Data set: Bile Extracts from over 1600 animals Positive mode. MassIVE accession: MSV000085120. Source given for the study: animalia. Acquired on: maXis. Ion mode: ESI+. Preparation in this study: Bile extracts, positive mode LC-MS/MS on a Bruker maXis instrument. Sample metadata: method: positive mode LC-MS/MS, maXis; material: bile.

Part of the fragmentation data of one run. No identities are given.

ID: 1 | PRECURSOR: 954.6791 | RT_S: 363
104.107: 0.148; 184.074: 0.389
185.074: 0.024; 504.344: 0.067
505.345: 0.022; 522.352: 1.000
523.355: 0.282; 524.356: 0.051

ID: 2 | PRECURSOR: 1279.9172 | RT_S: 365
104.108: 0.061; 184.073: 1.000
185.076: 0.072; 522.353: 0.728
523.357: 0.193; 758.569: 0.526
759.574: 0.279; 760.576: 0.069
780.549: 0.075; 1279.924: 0.233

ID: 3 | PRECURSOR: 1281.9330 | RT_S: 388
104.108: 0.049; 184.073: 1.000
524.370: 0.508; 525.373: 0.150
758.570: 0.614; 759.573: 0.281
760.576: 0.094; 780.544: 0.096
781.552: 0.046; 1281.942: 0.166

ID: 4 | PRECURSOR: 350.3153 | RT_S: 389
126.055: 0.023; 126.072: 0.078
139.073: 0.115; 140.083: 0.041
184.078: 0.041; 264.263: 0.022
280.285: 0.045; 322.312: 0.061
348.297: 0.023; 350.315: 1.000

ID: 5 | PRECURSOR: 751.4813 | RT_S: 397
125.002: 0.031; 146.979: 0.073
184.021: 0.044; 184.073: 1.000
185.080: 0.045; 422.230: 0.025
571.464: 0.039; 693.466: 0.027
695.475: 0.028; 751.482: 0.696

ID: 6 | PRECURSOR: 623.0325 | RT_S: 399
184.075: 0.145; 351.956: 0.145
393.971: 0.277; 455.989: 0.234
475.990: 0.293; 477.992: 0.479
540.007: 1.000; 541.008: 0.154
558.021: 0.401; 623.033: 0.836

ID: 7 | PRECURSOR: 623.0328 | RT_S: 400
184.073: 0.183; 331.959: 0.120
393.969: 0.233; 415.977: 0.162
455.982: 0.183; 475.995: 0.233
477.990: 0.441; 540.004: 1.000
558.011: 0.345; 623.033: 0.858

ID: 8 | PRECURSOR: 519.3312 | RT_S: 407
104.107: 0.116; 124.998: 0.031
184.075: 1.000; 185.075: 0.044
331.208: 0.028; 337.203: 0.050
459.245: 0.107; 460.255: 0.032
504.335: 0.029; 519.335: 0.228

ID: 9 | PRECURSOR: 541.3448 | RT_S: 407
104.106: 0.178; 184.072: 1.000
341.301: 0.134; 355.296: 0.146
355.325: 0.184; 375.236: 0.112
483.247: 0.212; 485.256: 0.225
538.393: 0.099; 541.348: 0.312

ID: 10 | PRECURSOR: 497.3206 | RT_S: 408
104.108: 0.107; 125.001: 0.041
184.074: 1.000; 185.073: 0.075
258.107: 0.024; 313.266: 0.041
331.210: 0.023; 478.332: 0.034
497.321: 0.159

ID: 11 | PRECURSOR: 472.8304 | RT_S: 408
125.004: 0.081; 133.085: 0.115
184.073: 1.000; 185.079: 0.059
215.172: 0.072; 261.128: 0.059
331.212: 0.171; 375.218: 0.091
375.245: 0.167; 470.396: 0.088

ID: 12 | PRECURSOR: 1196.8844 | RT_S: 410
146.982: 0.040; 184.074: 0.148
597.484: 0.057; 721.477: 0.169
722.483: 0.074; 780.550: 1.000
781.555: 0.473; 782.562: 0.170
783.566: 0.047; 784.579: 0.035

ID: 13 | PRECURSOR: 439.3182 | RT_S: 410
98.988: 0.103; 147.105: 0.059
184.023: 0.068; 184.072: 0.969
254.286: 0.075; 339.293: 0.097
377.343: 0.066; 396.319: 0.136
437.282: 0.100; 439.318: 1.000

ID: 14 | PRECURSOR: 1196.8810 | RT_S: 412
146.981: 0.057; 184.073: 0.170
597.484: 0.067; 598.482: 0.040
721.476: 0.191; 722.478: 0.082
758.574: 0.032; 780.551: 1.000
781.555: 0.450; 782.560: 0.156

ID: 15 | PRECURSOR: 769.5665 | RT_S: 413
146.981: 0.064; 184.073: 1.000
185.076: 0.085; 597.484: 0.052
721.482: 0.059; 722.482: 0.051
758.569: 0.119; 759.574: 0.051
766.496: 0.031; 767.511: 0.029

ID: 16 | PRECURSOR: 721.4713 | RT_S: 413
133.086: 0.039; 184.073: 1.000
185.075: 0.066; 308.274: 0.022
577.510: 0.030; 663.468: 0.031
718.457: 0.023; 721.473: 0.777

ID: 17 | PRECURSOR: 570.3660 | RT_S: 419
133.090: 0.055; 134.999: 0.029
177.114: 0.030; 184.074: 0.361
257.248: 0.035; 389.251: 0.041
478.332: 0.036; 568.299: 0.037
568.358: 0.042; 570.361: 1.000

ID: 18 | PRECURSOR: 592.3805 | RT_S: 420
133.087: 0.047; 165.093: 0.041
184.073: 1.000; 185.074: 0.072
199.210: 0.036; 308.734: 0.034
337.222: 0.036; 535.402: 0.036
589.367: 0.036; 592.381: 0.240

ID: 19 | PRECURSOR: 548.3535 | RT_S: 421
184.072: 0.505; 337.207: 0.051
341.310: 0.088; 345.221: 0.066
375.234: 0.060; 461.265: 0.133
479.325: 0.075; 487.278: 0.197
488.280: 0.066; 548.354: 1.000

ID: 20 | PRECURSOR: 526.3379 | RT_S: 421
104.107: 0.167; 155.011: 0.122
173.023: 0.060; 184.073: 1.000
185.076: 0.092; 341.302: 0.610
342.307: 0.112; 354.292: 0.052
524.363: 0.095; 526.343: 0.626

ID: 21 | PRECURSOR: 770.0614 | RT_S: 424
146.982: 0.069; 184.073: 1.000
185.078: 0.056; 575.500: 0.024
597.485: 0.064; 598.486: 0.022
721.472: 0.070; 722.479: 0.021
758.571: 0.119; 759.573: 0.055

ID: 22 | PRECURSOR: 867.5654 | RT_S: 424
103.039: 0.017; 146.979: 0.024
184.073: 0.590; 185.081: 0.039
809.511: 0.021; 810.555: 0.017
864.422: 0.034; 864.488: 0.055
865.463: 0.026; 867.563: 1.000

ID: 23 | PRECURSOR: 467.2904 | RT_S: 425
107.089: 0.100; 133.103: 0.107
137.050: 0.149; 152.150: 0.083
184.073: 1.000; 185.067: 0.090
188.062: 0.087; 225.045: 0.101
465.302: 0.082; 467.286: 0.100

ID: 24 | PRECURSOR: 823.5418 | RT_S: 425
124.997: 0.011; 146.980: 0.024
184.026: 0.013; 184.074: 0.471
185.078: 0.029; 421.234: 0.016
597.477: 0.015; 765.535: 0.024
804.556: 0.011; 823.540: 1.000

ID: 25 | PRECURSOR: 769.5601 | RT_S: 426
146.981: 0.083; 184.074: 1.000
185.075: 0.040; 597.484: 0.066
598.490: 0.025; 721.476: 0.064
722.483: 0.032; 758.568: 0.111
759.570: 0.052; 766.541: 0.037

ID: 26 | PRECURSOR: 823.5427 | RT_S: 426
146.978: 0.058; 184.073: 1.000
185.077: 0.108; 186.080: 0.029
641.436: 0.026; 643.473: 0.027
645.497: 0.036; 823.537: 0.779

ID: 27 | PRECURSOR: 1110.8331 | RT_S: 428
146.982: 0.108; 575.503: 0.029
597.485: 0.145; 598.492: 0.047
721.478: 0.264; 722.481: 0.114
723.485: 0.037; 780.549: 1.000
781.554: 0.462; 782.556: 0.126

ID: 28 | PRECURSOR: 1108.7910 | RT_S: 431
146.982: 0.106; 575.499: 0.036
597.485: 0.150; 598.487: 0.061
721.476: 0.270; 722.478: 0.119
723.486: 0.026; 780.549: 1.000
781.553: 0.436; 782.556: 0.120

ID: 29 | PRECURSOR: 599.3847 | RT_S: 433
177.106: 0.065; 184.068: 0.152
199.092: 0.058; 236.103: 0.059
337.192: 0.076; 478.330: 0.109
536.383: 0.062; 596.446: 0.070
597.315: 0.060; 599.384: 1.000

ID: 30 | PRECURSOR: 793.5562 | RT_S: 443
146.981: 0.083; 184.073: 1.000
185.076: 0.077; 597.478: 0.040
623.503: 0.045; 721.473: 0.059
722.469: 0.038; 747.493: 0.046
780.549: 0.141; 781.555: 0.073

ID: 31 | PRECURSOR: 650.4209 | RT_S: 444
104.104: 0.033; 133.083: 0.038
184.073: 1.000; 185.056: 0.044
185.084: 0.035; 647.394: 0.049
647.470: 0.137; 648.418: 0.042
648.466: 0.095; 650.416: 0.283

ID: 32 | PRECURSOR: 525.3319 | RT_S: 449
104.096: 0.054; 184.074: 1.000
185.076: 0.069; 337.199: 0.157
339.283: 0.087; 340.295: 0.052
341.302: 0.254; 342.303: 0.047
478.324: 0.082; 523.357: 0.044

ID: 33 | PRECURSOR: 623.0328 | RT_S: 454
184.074: 0.443; 331.951: 0.192
393.970: 0.295; 413.976: 0.158
455.989: 0.246; 475.990: 0.151
477.982: 0.364; 540.004: 1.000
558.017: 0.401; 623.031: 0.867

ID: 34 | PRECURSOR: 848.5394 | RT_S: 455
146.981: 0.161; 184.073: 1.000
185.076: 0.059; 575.513: 0.051
597.484: 0.117; 598.491: 0.037
721.482: 0.107; 722.477: 0.058
780.541: 0.131; 781.564: 0.082

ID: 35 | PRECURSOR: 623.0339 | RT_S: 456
184.077: 0.229; 331.947: 0.168
393.971: 0.247; 415.973: 0.154
455.983: 0.244; 475.995: 0.170
477.987: 0.423; 540.006: 1.000
558.023: 0.293; 623.032: 0.836

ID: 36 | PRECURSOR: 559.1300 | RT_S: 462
223.062: 0.077; 225.049: 0.096
226.045: 0.059; 227.040: 0.048
285.009: 0.037; 286.015: 0.037
287.004: 0.070; 300.061: 0.042
301.055: 0.047; 559.129: 1.000

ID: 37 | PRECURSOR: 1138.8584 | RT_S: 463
146.981: 0.088; 184.074: 0.060
597.484: 0.115; 598.490: 0.049
721.476: 0.234; 722.483: 0.102
723.482: 0.025; 780.549: 1.000
781.552: 0.446; 782.560: 0.131

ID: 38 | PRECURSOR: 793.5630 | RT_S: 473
146.981: 0.145; 184.073: 1.000
185.073: 0.049; 597.482: 0.068
623.499: 0.040; 651.537: 0.085
721.481: 0.085; 747.487: 0.083
780.551: 0.208; 781.556: 0.091

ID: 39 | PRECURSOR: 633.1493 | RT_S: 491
223.064: 0.041; 225.048: 0.034
227.042: 0.025; 285.003: 0.021
299.063: 0.023; 301.065: 0.022
355.055: 0.031; 357.068: 0.039
358.062: 0.021; 633.149: 1.000

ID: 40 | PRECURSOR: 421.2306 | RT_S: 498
125.003: 0.126; 146.956: 0.182
146.983: 0.689; 184.074: 0.308
203.046: 0.157; 221.055: 0.629
254.285: 0.276; 321.142: 0.804
346.249: 0.134; 421.230: 1.000

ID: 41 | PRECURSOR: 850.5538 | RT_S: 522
146.981: 0.751; 184.073: 1.000
577.516: 0.284; 599.496: 0.490
600.500: 0.165; 669.489: 0.140
723.496: 0.462; 724.501: 0.148
782.569: 0.854; 783.573: 0.491

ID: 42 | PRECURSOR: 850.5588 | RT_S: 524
146.983: 1.000; 184.073: 0.965
599.501: 0.308; 669.458: 0.157
669.489: 0.186; 723.479: 0.378
724.495: 0.244; 782.572: 0.745
783.546: 0.243; 783.585: 0.311

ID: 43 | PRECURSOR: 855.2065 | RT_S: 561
146.981: 0.052; 299.060: 0.035
300.066: 0.023; 355.069: 0.045
356.070: 0.033; 357.065: 0.039
359.029: 0.029; 671.499: 0.049
672.497: 0.029; 855.207: 1.000

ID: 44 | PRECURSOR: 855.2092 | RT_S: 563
146.982: 0.322; 184.075: 0.150
355.071: 0.068; 357.067: 0.069
671.498: 0.225; 672.507: 0.108
673.524: 0.061; 675.536: 0.077
795.490: 0.084; 855.212: 1.000

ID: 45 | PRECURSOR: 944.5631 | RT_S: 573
146.982: 0.608; 603.550: 0.171
625.516: 0.577; 626.506: 0.173
749.513: 0.633; 750.522: 0.268
804.550: 0.149; 808.506: 0.269
808.588: 1.000; 809.589: 0.686

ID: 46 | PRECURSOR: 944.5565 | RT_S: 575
146.981: 0.485; 184.074: 0.138
603.520: 0.238; 625.517: 0.290
626.512: 0.241; 749.507: 0.494
750.517: 0.238; 808.586: 1.000
809.583: 0.463; 810.514: 0.159

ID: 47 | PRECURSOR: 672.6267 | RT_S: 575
184.069: 0.046; 205.203: 0.036
273.095: 0.037; 278.170: 0.033
348.305: 0.062; 408.345: 0.032
606.522: 0.091; 670.636: 0.037
672.626: 1.000

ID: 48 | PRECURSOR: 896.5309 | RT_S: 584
146.981: 0.514; 184.069: 0.141
623.496: 0.177; 624.505: 0.106
645.488: 1.000; 646.491: 0.402
769.469: 0.562; 770.480: 0.291
828.553: 0.990; 829.553: 0.518

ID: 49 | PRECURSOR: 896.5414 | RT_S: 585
146.983: 0.631; 184.075: 0.238
623.493: 0.203; 645.484: 1.000
646.490: 0.551; 769.481: 0.834
770.482: 0.593; 828.443: 0.268
828.560: 0.992; 829.553: 0.681

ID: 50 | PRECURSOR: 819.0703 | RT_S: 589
146.982: 0.419; 184.074: 1.000
633.478: 0.257; 645.484: 0.205
757.480: 0.271; 758.476: 0.151
769.480: 0.196; 808.576: 0.255
816.552: 0.409; 817.567: 0.216

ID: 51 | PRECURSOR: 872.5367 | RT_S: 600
146.983: 1.000; 184.074: 0.268
621.485: 0.855; 622.498: 0.301
625.517: 0.223; 745.474: 0.462
746.483: 0.339; 804.558: 0.931
805.552: 0.370; 808.586: 0.669

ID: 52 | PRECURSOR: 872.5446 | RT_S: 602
146.984: 0.895; 621.484: 0.785
622.487: 0.350; 625.519: 0.254
745.485: 0.586; 746.483: 0.290
749.512: 0.281; 804.553: 1.000
805.554: 0.620; 808.587: 0.373

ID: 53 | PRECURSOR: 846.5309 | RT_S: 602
146.983: 0.906; 184.075: 0.209
573.492: 0.208; 595.471: 0.747
596.453: 0.216; 719.462: 0.519
720.470: 0.305; 778.538: 1.000
779.548: 0.382; 780.551: 0.212

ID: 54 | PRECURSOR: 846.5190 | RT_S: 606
146.981: 0.883; 573.459: 0.229
573.491: 0.187; 595.471: 0.657
596.474: 0.322; 719.455: 0.574
720.466: 0.221; 778.535: 1.000
779.531: 0.580; 780.561: 0.211

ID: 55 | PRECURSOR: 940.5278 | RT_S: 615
146.984: 0.531; 184.074: 0.211
621.479: 0.721; 622.500: 0.267
745.478: 0.424; 746.483: 0.224
804.459: 0.206; 804.557: 1.000
805.555: 0.545; 808.573: 0.267

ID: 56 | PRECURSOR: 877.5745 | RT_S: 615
146.981: 1.000; 603.525: 0.210
622.487: 0.251; 625.505: 0.405
626.528: 0.328; 749.471: 0.272
749.518: 0.401; 750.521: 0.283
808.582: 0.866; 809.591: 0.391

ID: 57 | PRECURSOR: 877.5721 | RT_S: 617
146.982: 1.000; 603.529: 0.293
622.489: 0.174; 623.497: 0.170
625.514: 0.587; 626.513: 0.208
749.506: 0.445; 805.557: 0.255
808.584: 0.884; 809.585: 0.442

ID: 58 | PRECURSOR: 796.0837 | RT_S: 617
146.982: 0.150; 184.073: 1.000
185.077: 0.068; 621.485: 0.042
745.489: 0.046; 782.569: 0.048
783.567: 0.036; 792.546: 0.042
793.554: 0.039; 794.560: 0.043

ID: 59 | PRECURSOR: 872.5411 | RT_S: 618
146.982: 0.777; 621.483: 1.000
622.490: 0.480; 745.474: 0.646
746.486: 0.292; 749.510: 0.191
804.553: 0.999; 805.558: 0.446
806.548: 0.176; 808.585: 0.335

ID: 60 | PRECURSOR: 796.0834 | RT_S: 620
146.984: 0.141; 184.074: 1.000
185.077: 0.055; 621.490: 0.073
745.479: 0.087; 782.571: 0.087
783.578: 0.056; 792.556: 0.087
793.555: 0.059; 794.564: 0.060

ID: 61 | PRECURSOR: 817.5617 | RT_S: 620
146.981: 0.281; 184.075: 1.000
621.490: 0.160; 647.503: 0.203
745.474: 0.186; 772.508: 0.176
804.560: 0.286; 805.548: 0.190
808.582: 0.167; 817.559: 0.151

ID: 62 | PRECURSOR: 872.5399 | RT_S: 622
146.982: 0.569; 621.485: 0.879
622.482: 0.332; 625.517: 0.144
745.478: 0.750; 746.487: 0.227
804.551: 1.000; 805.560: 0.502
806.559: 0.142; 808.582: 0.360

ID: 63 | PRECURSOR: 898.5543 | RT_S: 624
146.982: 0.778; 184.074: 0.333
647.446: 0.245; 647.502: 0.833
648.503: 0.308; 771.495: 0.450
772.514: 0.200; 828.548: 0.296
830.576: 1.000; 831.566: 0.412

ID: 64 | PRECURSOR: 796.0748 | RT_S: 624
146.981: 0.153; 184.074: 1.000
185.077: 0.062; 621.487: 0.067
745.479: 0.070; 746.482: 0.053
782.562: 0.083; 783.566: 0.056
792.563: 0.063; 793.555: 0.053

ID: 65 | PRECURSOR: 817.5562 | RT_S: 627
146.981: 0.215; 184.072: 1.000
621.479: 0.191; 625.518: 0.194
647.502: 0.166; 745.468: 0.240
771.497: 0.256; 804.555: 0.530
805.552: 0.247; 809.580: 0.245

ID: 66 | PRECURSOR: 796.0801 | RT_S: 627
146.982: 0.151; 184.072: 1.000
185.077: 0.081; 621.490: 0.062
745.474: 0.066; 782.568: 0.120
783.580: 0.068; 792.549: 0.065
793.552: 0.071; 794.563: 0.057

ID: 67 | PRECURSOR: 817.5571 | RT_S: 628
146.982: 0.335; 184.073: 1.000
621.486: 0.157; 647.498: 0.180
745.477: 0.205; 746.486: 0.132
771.483: 0.248; 804.550: 0.479
805.550: 0.172; 808.579: 0.144

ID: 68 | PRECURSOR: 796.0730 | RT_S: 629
146.981: 0.119; 184.073: 1.000
185.076: 0.061; 609.480: 0.043
621.478: 0.052; 733.474: 0.046
745.465: 0.050; 782.566: 0.073
792.557: 0.073; 793.557: 0.051

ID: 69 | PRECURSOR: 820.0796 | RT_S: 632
146.982: 0.395; 184.074: 1.000
621.488: 0.263; 647.504: 0.303
745.469: 0.291; 771.484: 0.216
804.542: 0.500; 805.563: 0.256
808.583: 0.349; 809.590: 0.189

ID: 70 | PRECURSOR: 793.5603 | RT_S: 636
146.982: 0.196; 184.073: 1.000
185.075: 0.081; 609.490: 0.061
621.489: 0.060; 733.477: 0.078
745.469: 0.066; 778.537: 0.056
782.571: 0.065; 793.566: 0.077

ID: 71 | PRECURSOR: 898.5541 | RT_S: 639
146.961: 0.158; 146.982: 0.672
625.514: 0.260; 647.496: 1.000
648.509: 0.409; 771.490: 0.762
772.491: 0.286; 830.577: 0.868
831.569: 0.709; 832.571: 0.161

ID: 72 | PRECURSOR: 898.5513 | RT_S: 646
146.981: 0.918; 625.506: 0.134
647.499: 0.769; 648.505: 0.359
771.490: 0.748; 772.489: 0.252
773.498: 0.136; 830.561: 1.000
831.564: 0.434; 832.569: 0.233

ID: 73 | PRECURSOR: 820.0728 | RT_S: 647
146.982: 0.308; 184.073: 1.000
647.501: 0.249; 745.481: 0.178
754.535: 0.288; 771.485: 0.369
804.541: 0.228; 808.587: 0.349
809.572: 0.144; 818.557: 0.145

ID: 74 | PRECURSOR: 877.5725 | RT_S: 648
146.983: 1.000; 603.526: 0.205
604.535: 0.167; 625.516: 0.472
626.511: 0.235; 749.502: 0.482
750.502: 0.330; 808.462: 0.166
808.583: 0.904; 809.574: 0.528

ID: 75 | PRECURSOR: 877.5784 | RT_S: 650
146.982: 0.647; 603.523: 0.176
604.533: 0.129; 625.513: 0.546
626.529: 0.170; 749.514: 0.627
750.505: 0.227; 808.586: 1.000
809.588: 0.370; 810.599: 0.168

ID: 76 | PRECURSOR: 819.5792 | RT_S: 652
146.981: 0.445; 184.072: 1.000
621.486: 0.215; 647.505: 0.285
754.530: 0.573; 771.484: 0.314
804.553: 0.325; 805.561: 0.263
808.590: 0.431; 809.597: 0.227

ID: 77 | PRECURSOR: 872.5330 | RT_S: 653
146.979: 0.826; 621.480: 0.911
622.475: 0.283; 625.500: 0.202
745.471: 0.572; 746.470: 0.255
749.503: 0.214; 804.542: 1.000
805.544: 0.537; 808.578: 0.512

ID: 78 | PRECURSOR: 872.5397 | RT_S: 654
146.982: 0.966; 621.484: 0.882
622.488: 0.332; 625.512: 0.385
745.472: 0.704; 746.468: 0.323
749.516: 0.178; 804.550: 1.000
805.548: 0.425; 808.582: 0.488

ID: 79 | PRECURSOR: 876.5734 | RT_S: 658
146.983: 0.864; 603.543: 0.210
621.494: 0.242; 622.491: 0.291
625.526: 0.358; 749.514: 0.536
750.522: 0.265; 805.559: 0.239
808.590: 1.000; 809.587: 0.412

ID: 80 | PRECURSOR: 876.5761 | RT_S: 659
146.983: 0.834; 621.489: 0.257
622.495: 0.248; 625.513: 0.406
749.507: 0.454; 750.499: 0.214
805.551: 0.235; 808.584: 1.000
809.586: 0.423; 810.593: 0.186

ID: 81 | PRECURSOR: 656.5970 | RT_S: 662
656.408: 0.038; 656.454: 0.064
656.515: 0.120; 656.597: 1.000

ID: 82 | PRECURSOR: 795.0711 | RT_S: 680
146.982: 0.415; 184.073: 1.000
609.486: 0.144; 625.510: 0.103
728.520: 0.227; 733.477: 0.114
780.555: 0.169; 781.545: 0.119
792.554: 0.179; 793.553: 0.112

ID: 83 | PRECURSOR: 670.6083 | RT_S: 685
670.260: 0.005; 670.609: 1.000

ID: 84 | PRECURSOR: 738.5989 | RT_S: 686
146.983: 0.090; 164.009: 0.076
184.073: 0.562; 185.073: 0.196
186.078: 0.108; 670.449: 0.059
670.610: 1.000; 671.527: 0.071
671.612: 0.531; 672.609: 0.099

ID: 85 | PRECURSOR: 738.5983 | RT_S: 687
146.981: 0.080; 164.008: 0.076
184.072: 0.675; 185.078: 0.091
186.081: 0.078; 575.472: 0.042
597.461: 0.052; 670.611: 1.000
671.612: 0.562; 672.623: 0.125

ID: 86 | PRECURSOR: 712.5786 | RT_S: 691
184.071: 0.195; 185.073: 0.083
265.258: 0.028; 319.267: 0.030
575.503: 0.058; 644.397: 0.043
644.448: 0.097; 644.591: 1.000
645.586: 0.592; 646.583: 0.109

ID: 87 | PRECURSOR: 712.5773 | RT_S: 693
164.010: 0.034; 184.073: 0.121
264.273: 0.031; 575.493: 0.043
644.596: 1.000; 645.443: 0.028
645.514: 0.087; 645.588: 0.379
646.591: 0.137; 647.617: 0.049

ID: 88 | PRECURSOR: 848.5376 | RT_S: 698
146.982: 0.817; 575.495: 0.209
576.494: 0.124; 597.485: 0.593
598.491: 0.242; 721.468: 0.448
722.475: 0.225; 780.549: 1.000
781.554: 0.504; 782.560: 0.190

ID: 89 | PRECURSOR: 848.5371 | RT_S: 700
146.981: 1.000; 575.499: 0.157
597.482: 0.597; 598.490: 0.226
721.473: 0.639; 722.481: 0.202
723.490: 0.094; 780.549: 0.981
781.555: 0.387; 782.558: 0.172

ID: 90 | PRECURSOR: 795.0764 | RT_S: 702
146.983: 0.510; 184.073: 1.000
609.484: 0.128; 721.488: 0.128
728.518: 0.182; 749.501: 0.112
780.564: 0.269; 781.555: 0.181
782.573: 0.124; 792.559: 0.208

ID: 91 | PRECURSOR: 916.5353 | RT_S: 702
146.950: 0.137; 146.982: 0.575
575.508: 0.224; 597.483: 0.361
598.482: 0.203; 721.478: 0.485
722.479: 0.236; 780.555: 1.000
781.565: 0.593; 782.564: 0.327

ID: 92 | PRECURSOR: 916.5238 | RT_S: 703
146.983: 0.757; 575.482: 0.161
597.484: 0.523; 598.490: 0.232
721.488: 0.476; 722.491: 0.274
723.489: 0.126; 780.553: 1.000
781.556: 0.414; 782.563: 0.256

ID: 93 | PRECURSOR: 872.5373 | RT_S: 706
146.983: 1.000; 184.074: 0.399
621.492: 0.533; 622.485: 0.258
625.525: 0.561; 745.454: 0.411
749.504: 0.565; 804.543: 0.691
805.542: 0.252; 808.585: 0.953

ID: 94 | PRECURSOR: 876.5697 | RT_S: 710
146.982: 0.711; 603.540: 0.145
625.514: 0.418; 626.507: 0.275
749.510: 0.427; 750.513: 0.227
751.516: 0.098; 808.583: 1.000
809.588: 0.420; 810.601: 0.147

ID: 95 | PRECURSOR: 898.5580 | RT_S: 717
146.984: 1.000; 184.081: 0.194
625.514: 0.152; 647.504: 0.390
648.506: 0.262; 771.491: 0.376
772.509: 0.219; 830.571: 0.660
831.554: 0.262; 831.599: 0.229

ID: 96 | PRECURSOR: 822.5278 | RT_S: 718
146.983: 1.000; 184.074: 0.535
549.491: 0.199; 550.498: 0.136
571.470: 0.364; 572.474: 0.160
695.466: 0.449; 696.455: 0.141
754.541: 0.605; 755.536: 0.245

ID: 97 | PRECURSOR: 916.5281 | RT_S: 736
146.982: 0.430; 226.953: 0.047
575.504: 0.112; 597.486: 0.378
598.490: 0.178; 721.475: 0.378
722.483: 0.157; 780.553: 1.000
781.553: 0.437; 782.558: 0.139

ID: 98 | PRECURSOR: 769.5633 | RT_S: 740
146.984: 0.136; 184.074: 1.000
185.077: 0.053; 597.485: 0.100
625.517: 0.051; 721.484: 0.090
722.486: 0.048; 754.536: 0.049
758.572: 0.120; 759.572: 0.051

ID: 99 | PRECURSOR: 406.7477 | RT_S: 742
125.000: 0.220; 163.015: 0.420
174.991: 0.144; 181.026: 0.162
184.074: 0.442; 189.005: 0.158
333.152: 0.426; 334.167: 0.211
335.165: 1.000; 336.168: 0.221

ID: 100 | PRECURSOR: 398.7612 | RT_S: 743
163.016: 0.124; 184.073: 0.048
319.194: 0.167; 331.216: 0.124
335.190: 0.073; 337.204: 1.000
338.206: 0.164; 339.213: 0.081
355.215: 0.126; 360.211: 0.046
